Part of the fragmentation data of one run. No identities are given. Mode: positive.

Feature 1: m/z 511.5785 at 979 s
vs [above 50% of base peak]:
283.1165, 327.1465
s [15-50%]:
467.1574, 471.1074, 494.3579, 493.2637, 315.1483, 174.9592, 227.8353, 250.0843, 283.3528, 475.3344, 377.2954, 450.5080, 429.2133
m [4-15%]:
465.2927, 420.3031, 379.2406, 423.1396, 317.0531, 398.2108, 432.1779, 482.9973, 216.9911, 461.1901, 393.2096, 494.8090, 255.1569, 471.7746, 345.1882, 471.2869, 482.4596, 342.3031, 171.0220, 244.2092, 468.2096

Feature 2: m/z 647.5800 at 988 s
vs [above 50% of base peak]:
603.2812, 629.3102
s [15-50%]:
604.2952, 630.3211, 557.3303, 619.3402
m [4-15%]:
585.2844, 601.3438, 575.2854, 558.2635, 631.2997, 611.3322, 605.2777, 612.2825, 620.2343, 500.3472, 602.2493

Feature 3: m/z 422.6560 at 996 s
vs [above 50% of base peak]:
336.2565
s [15-50%]:
134.0797, 337.2841, 148.0974
m [4-15%]:
296.1815, 322.2681, 351.2339, 338.2557, 350.2570, 135.1304, 323.2734, 195.0932, 162.1866

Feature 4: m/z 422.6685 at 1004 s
vs [above 50% of base peak]:
336.2337
s [15-50%]:
337.2769, 134.1019
m [4-15%]:
350.2684, 322.2739, 148.1145, 351.3007, 296.2109, 162.1376, 338.2178

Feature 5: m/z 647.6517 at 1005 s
vs [above 50% of base peak]:
603.2860, 629.2867
s [15-50%]:
604.2508, 630.2742, 557.3307, 585.3087, 601.3118
m [4-15%]:
619.2747, 558.3101, 631.3032, 605.2280, 586.2561, 575.3817, 611.2224, 602.3754, 500.3079, 620.3268, 506.3280, 612.2815

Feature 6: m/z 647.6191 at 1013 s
vs [above 50% of base peak]:
603.2637, 629.2803
s [15-50%]:
604.2946, 630.2889, 557.3527, 619.3107, 601.2838, 585.3082
m [4-15%]:
558.3156, 575.3794, 605.2725, 631.2733, 500.3287, 611.3116, 602.3172, 586.2187, 506.2514, 620.3218

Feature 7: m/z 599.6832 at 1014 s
vs [above 50% of base peak]:
371.2286, 565.4481, 556.2360, 555.1091, 563.4530, 436.2294, 581.2469, 582.3317
s [15-50%]:
299.1157, 507.3199, 416.2163, 555.2704, 508.3215, 566.4906, 329.1781, 189.8048, 390.7063, 346.0844, 334.0842, 415.1743, 478.7405, 372.1231, 580.4592, 189.2405, 518.3342, 400.3054, 295.1155, 343.2407, 171.0214, 287.1993, 353.2408, 376.0538, 317.1473, 529.2091, 261.0844, 512.1474

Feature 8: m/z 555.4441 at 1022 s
vs [above 50% of base peak]:
371.1551, 327.2278
s [15-50%]:
511.2355, 284.1154, 270.2411, 299.3345, 537.0447, 385.0961, 229.0221, 213.0219, 176.8742, 395.3977, 384.1780
m [4-15%]:
512.1655, 538.5450, 465.0219, 537.3723, 509.5571, 259.0334, 255.2091, 538.0218, 509.3214, 229.9281, 414.2091, 467.1917, 198.9590, 283.2628, 377.1781, 496.2721, 529.1785, 448.4594, 536.1781, 538.3154, 399.3346, 483.4597, 482.2407

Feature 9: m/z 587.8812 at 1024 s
vs [above 50% of base peak]:
530.3062, 474.3246, 531.2792, 322.1400
s [15-50%]:
335.1636, 475.3210, 554.3039, 536.3013, 476.3068, 393.2097, 209.0674, 190.0240
m [4-15%]:
568.2876, 377.3077, 569.2839, 336.2109, 430.2140, 555.3932, 445.3004, 543.3634, 541.2538, 200.1371, 218.0444, 531.4272, 268.2425, 293.8452, 532.3160, 430.3748, 275.9909, 465.1503, 381.1681, 552.9909, 546.3347, 210.1335, 204.0539, 570.7072

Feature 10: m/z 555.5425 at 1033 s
vs [above 50% of base peak]:
538.3510, 511.2198, 521.4378
s [15-50%]:
537.3198, 371.1244, 520.5598, 479.2442, 199.0475, 517.4603, 512.2050, 496.3661, 539.5758, 467.2163, 327.2128, 355.2413, 538.5925, 405.1465, 539.2692, 371.3475, 286.9907, 423.1321, 449.2069, 450.3033, 273.0218, 349.2109, 473.3344, 240.2406
m [4-15%]:
494.3344, 508.5218, 440.0844, 471.3346, 534.4286, 284.1777, 236.9906, 497.3344, 528.7094

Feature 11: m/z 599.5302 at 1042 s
vs [above 50% of base peak]:
580.4795, 581.4617, 555.1724
s [15-50%]:
371.1408, 423.2360, 582.5715, 562.4373, 311.0846, 313.2435, 415.2017, 552.1755, 270.1468, 556.2413, 581.0885
m [4-15%]:
552.5576, 512.9197, 301.1128, 446.2094, 543.2725, 295.8657, 402.3322, 382.8968, 531.2032, 537.1637, 561.9467, 564.5106, 220.8972, 389.2296, 497.4280, 361.2310, 484.3030, 373.3658, 582.0573, 233.0219, 578.4255, 431.4907

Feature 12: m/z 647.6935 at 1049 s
vs [above 50% of base peak]:
603.2968, 629.2827
s [15-50%]:
604.2421, 630.2887, 557.2518, 619.3464, 585.2488
m [4-15%]:
601.3019, 500.3368, 558.3765, 631.3634, 611.2903, 575.3467, 620.2399, 441.2737, 612.2740, 586.3304, 602.3008, 605.2283, 576.2731, 506.3052

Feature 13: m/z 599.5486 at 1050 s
vs [above 50% of base peak]:
467.1692, 371.1405, 581.4011, 556.2321, 555.2360, 217.2097, 343.2407
s [15-50%]:
569.0227, 511.2592, 347.1270, 580.4739, 399.0685, 301.2405, 537.2417, 583.3215, 415.1785, 554.2772, 313.0539, 369.1165, 299.0844, 514.0217, 286.0845, 361.0623, 484.3343, 572.1158, 582.4866, 420.4594, 390.8683, 549.3031, 295.9282, 565.4592, 488.0851, 380.2863, 563.5840, 246.9595, 325.2406

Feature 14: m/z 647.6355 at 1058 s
vs [above 50% of base peak]:
603.3157, 629.3142
s [15-50%]:
604.2974, 630.3026, 557.2476, 601.3300, 585.3229, 441.2482
m [4-15%]:
619.3290, 558.2953, 611.2878, 605.2683, 575.3021, 500.3473, 591.3555, 631.2745, 586.2975, 385.2209, 602.2695, 620.3425, 583.3083, 506.2752, 442.3099, 592.3472, 612.3137

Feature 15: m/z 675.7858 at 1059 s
vs [above 50% of base peak]:
631.3013, 657.3284
s [15-50%]:
632.2900, 658.3239, 585.3088, 629.3523, 647.3120, 613.3456
m [4-15%]:
350.1775, 336.1371, 563.2839, 586.2854, 630.3184, 614.3417, 633.2701, 337.1628, 639.3787, 659.3479, 648.4095, 549.2183, 564.2241, 611.3337, 641.1628, 603.3296, 528.3511, 415.2477, 463.3129, 604.2534

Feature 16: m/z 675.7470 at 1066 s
vs [above 50% of base peak]:
631.3146, 657.3502
s [15-50%]:
632.3129, 658.3057, 585.3097, 629.3500, 613.3260
m [4-15%]:
647.3428, 586.3213, 528.3578, 603.2819, 336.1688, 563.2715, 639.3547, 630.3437, 633.3173, 659.3584, 350.1555, 614.3007, 337.1595, 529.3906, 648.3383

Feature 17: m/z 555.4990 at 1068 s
vs [above 50% of base peak]:
371.1676, 546.7894, 537.1690, 519.3147, 503.3711, 548.2096
s [15-50%]:
533.2046, 512.2079, 327.1756, 537.6987, 536.3586, 513.3470, 539.8373, 531.9728, 511.2518, 411.7439, 538.5084, 539.0160, 379.1793, 486.0844, 514.9910, 510.9747, 544.9306, 539.3768, 536.0122, 535.3827, 544.4913, 177.0984, 302.1781, 498.5848, 370.4427, 311.2976, 349.1588, 531.7777, 487.9954, 547.4597

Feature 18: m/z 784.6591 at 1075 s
vs [above 50% of base peak]:
502.3345, 601.4955, 739.1127, 738.1758, 599.4172, 504.1952, 681.3028, 737.0591, 667.1389
s [15-50%]:
333.0235, 341.1579, 735.3245, 648.2720, 718.2225, 528.3104, 503.2689, 735.9891, 765.1004, 620.1626, 493.2661, 723.3420, 779.4277, 356.0909, 721.0502, 583.2407, 491.1468, 750.3040, 752.7745, 423.1156, 737.2427, 664.1902, 767.7014, 772.0742, 679.2408, 760.6782, 759.9400

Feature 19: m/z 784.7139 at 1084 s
vs [above 50% of base peak]:
598.2903, 765.3009, 601.4065, 706.2412, 737.5587, 728.3657, 341.1215, 741.9003, 739.2604, 781.3846
s [15-50%]:
738.2638, 504.3343, 522.3835, 746.1470, 657.3683, 563.6469, 782.7594, 693.3666, 447.2967, 575.4596, 763.3722, 626.3849, 720.4017, 478.9598, 304.8970, 355.1156, 681.0847, 643.4978, 459.0223, 737.1157, 749.3132, 215.9908, 767.1461, 782.5197, 613.3967, 468.9594

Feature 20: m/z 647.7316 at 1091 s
vs [above 50% of base peak]:
603.2407, 629.2894
s [15-50%]:
604.2880, 630.2906, 557.3005, 441.2773, 585.3065, 619.3075
m [4-15%]:
601.3146, 591.3418, 575.3719, 605.3259, 631.3437, 385.1782, 611.2404, 592.3530, 558.3475, 506.2947, 612.2644, 586.2316, 347.0964, 442.2762, 583.3386, 500.3279, 462.2299

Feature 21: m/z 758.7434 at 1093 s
vs [above 50% of base peak]:
738.5490, 711.2493
s [15-50%]:
665.3510, 666.2966, 739.4779, 715.6108, 739.2523, 740.2570, 711.7451, 502.9456, 678.5038, 734.3657, 264.9283
m [4-15%]:
740.5181, 576.4384, 712.2749, 710.5551, 575.8885, 339.0845, 726.4592, 720.0537, 722.4578, 743.1807, 270.8657, 681.1780, 613.4288, 334.1157, 708.6607, 695.2628, 602.3031, 692.1210, 716.5449, 750.6159, 743.8691, 736.7045, 622.3035

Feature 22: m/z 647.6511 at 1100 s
vs [above 50% of base peak]:
603.2572, 629.2972
s [15-50%]:
604.2849, 630.2999, 557.3188, 619.3101, 601.3292
m [4-15%]:
441.2940, 611.2888, 585.2558, 605.2352, 575.3450, 631.2811, 558.3473, 591.3453, 516.2560, 620.3253, 500.2448, 602.3009, 501.3567, 586.2195

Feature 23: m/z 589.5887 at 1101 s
vs [above 50% of base peak]:
322.1158, 393.1671
s [15-50%]:
381.2415, 323.1555, 209.0284
m [4-15%]:
181.1131, 294.1235, 268.0931, 394.1260, 476.1946

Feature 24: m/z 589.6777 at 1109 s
vs [above 50% of base peak]:
322.1231, 393.2158
s [15-50%]:
209.1261, 394.1758, 268.0743, 381.1540
m [4-15%]:
181.1035, 323.1450, 294.1089, 382.1549, 476.2128, 506.2316, 210.0867, 321.7744, 197.1341, 383.2249

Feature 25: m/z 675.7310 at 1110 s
vs [above 50% of base peak]:
631.2864, 657.3345
s [15-50%]:
632.2969, 658.2951, 629.3712, 585.2734
m [4-15%]:
647.3700, 613.2585, 639.3268, 336.1207, 633.3598, 659.2460, 587.2845, 630.2632, 534.2637, 603.4609, 528.3510, 563.2747, 614.3246, 640.3358, 615.2703, 586.2247, 613.4224, 604.3032

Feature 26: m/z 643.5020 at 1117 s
vs [above 50% of base peak]:
617.3852, 419.2300, 599.3107, 607.0081, 595.8198, 581.1138, 504.1927, 589.3113, 625.4401, 623.6782, 488.2719
s [15-50%]:
583.2897, 560.1205, 625.9325, 600.2690, 432.0217, 619.2580, 371.9659, 427.1488, 621.7406, 509.1151, 364.8341, 585.0861, 597.0245, 303.1146, 597.6716, 467.1782, 596.6279, 597.9340, 557.0849, 542.7310, 601.2748, 495.3342, 214.0840, 512.8030, 568.5222

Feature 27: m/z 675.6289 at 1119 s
vs [above 50% of base peak]:
631.3005, 657.3232
s [15-50%]:
632.2823, 585.3260, 658.3479, 659.3322, 336.0871, 549.2816, 647.2843, 613.2169
m [4-15%]:
629.4040, 633.3056, 586.3932, 350.1348, 605.2748, 500.3209, 630.3417, 639.2231, 218.0921, 529.3810, 640.4017, 555.3213, 648.1797, 450.2405, 574.4289, 654.6780, 632.9297, 443.2230, 649.3063, 562.2592, 648.4243, 603.1464

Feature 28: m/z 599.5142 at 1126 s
vs [above 50% of base peak]:
562.4473, 452.8348, 557.5226, 484.7093, 581.2410, 576.3093, 570.9910, 577.9310, 555.2485, 539.5256, 340.0848, 517.7102
s [15-50%]:
558.2095, 535.4623, 530.3976, 562.0688, 578.9907, 384.2719, 523.8660, 505.8916, 260.9592, 247.1469, 522.8967, 577.5850, 508.9601, 538.9449, 553.3346, 589.8726, 305.1154, 521.3030, 565.8031, 507.8212, 533.2239, 506.5842, 467.1467, 534.9906

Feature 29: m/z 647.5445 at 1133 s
vs [above 50% of base peak]:
603.2847, 629.2319
s [15-50%]:
630.3060, 604.2953, 557.2819, 585.2922, 629.3977, 619.3170, 500.3392, 605.2557, 575.2947
m [4-15%]:
611.2640, 601.1646, 620.2861, 602.2850, 631.3351, 602.0358, 572.8037, 541.2581, 441.3625, 558.4642, 559.2745, 501.4117, 586.4250, 612.3531, 507.3308, 640.3940, 452.0175, 600.6266, 599.3982, 385.1791, 628.2632, 583.2966, 492.3949, 346.1467, 506.1162

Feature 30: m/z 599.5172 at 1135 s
vs [above 50% of base peak]:
555.3726, 536.0867, 467.1732, 560.6807, 581.2401, 511.2408
s [15-50%]:
582.1725, 342.9917, 563.8042, 527.6263, 552.9717, 500.0674, 334.0868, 490.8033, 468.9388, 575.9294, 558.2419, 515.8972, 421.1503, 565.6782, 556.1329, 550.4909, 553.9497, 540.8365, 500.8974, 572.8655, 552.1176, 551.6698, 540.6444, 494.2755, 509.9929, 491.2162, 361.2094, 405.0529, 577.4614, 541.5217

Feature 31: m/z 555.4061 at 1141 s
vs [above 50% of base peak]:
520.7141, 497.0818, 511.1865, 534.4291, 510.9453, 435.0981, 551.6781, 436.8344
s [15-50%]:
496.3412, 538.0087, 538.9905, 494.7722, 503.4006, 374.7093, 526.9409, 514.4939, 523.5529, 509.1476, 495.6601, 480.8680, 525.2726, 510.6513, 512.5224, 525.6608, 480.2096, 494.0851, 461.8069, 422.7115, 532.6641, 513.8966, 517.4277, 380.1779, 197.8343, 503.2100, 514.1447, 419.1180

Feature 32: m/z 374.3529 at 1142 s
vs [above 50% of base peak]:
356.1665
s [15-50%]:
357.1439, 346.2148, 175.1355
m [4-15%]:
347.1115, 200.0404, 170.0422, 223.2404

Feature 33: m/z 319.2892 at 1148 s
vs [above 50% of base peak]:
283.0868, 301.0776
s [15-50%]:
231.0314, 302.0862, 267.0138, 284.0786
m [4-15%]:
249.0296, 265.0620, 257.0604, 255.0509, 241.0500, 205.0981

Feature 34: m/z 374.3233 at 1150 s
vs [above 50% of base peak]:
356.1789
s [15-50%]:
346.1949, 175.0781
m [4-15%]:
357.1298, 170.0843, 199.9642, 177.1535, 347.1803, 184.1123, 248.0595, 331.1481, 143.9020, 123.8997, 332.1841, 182.0955, 301.0218, 178.0841, 163.1969, 198.1468, 213.1450, 355.1251, 206.0895, 249.0825

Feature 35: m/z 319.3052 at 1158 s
vs [above 50% of base peak]:
301.0955, 283.0815
s [15-50%]:
230.9973, 284.1206, 267.0545, 249.0365
m [4-15%]:
302.1334, 265.0591, 257.1194, 187.1074, 232.1092, 275.1368, 255.0116, 203.0624

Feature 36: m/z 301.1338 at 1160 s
vs [above 50% of base peak]:
283.0712
m [4-15%]:
265.0707, 217.0610, 284.1317, 165.0217, 255.0683

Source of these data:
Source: Fungi
Mass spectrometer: amaZon X
Preparation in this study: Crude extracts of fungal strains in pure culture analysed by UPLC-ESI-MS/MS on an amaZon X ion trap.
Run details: setting: root endosphere isolate; material: crude extract of pure fungal culture; method: UPLC-ESI-MS/MS, amaZon X
Title: Metabolomics-based chemotaxonomy of root endophytic fungi - UPLC-ESI-MS/MS dataset
Repository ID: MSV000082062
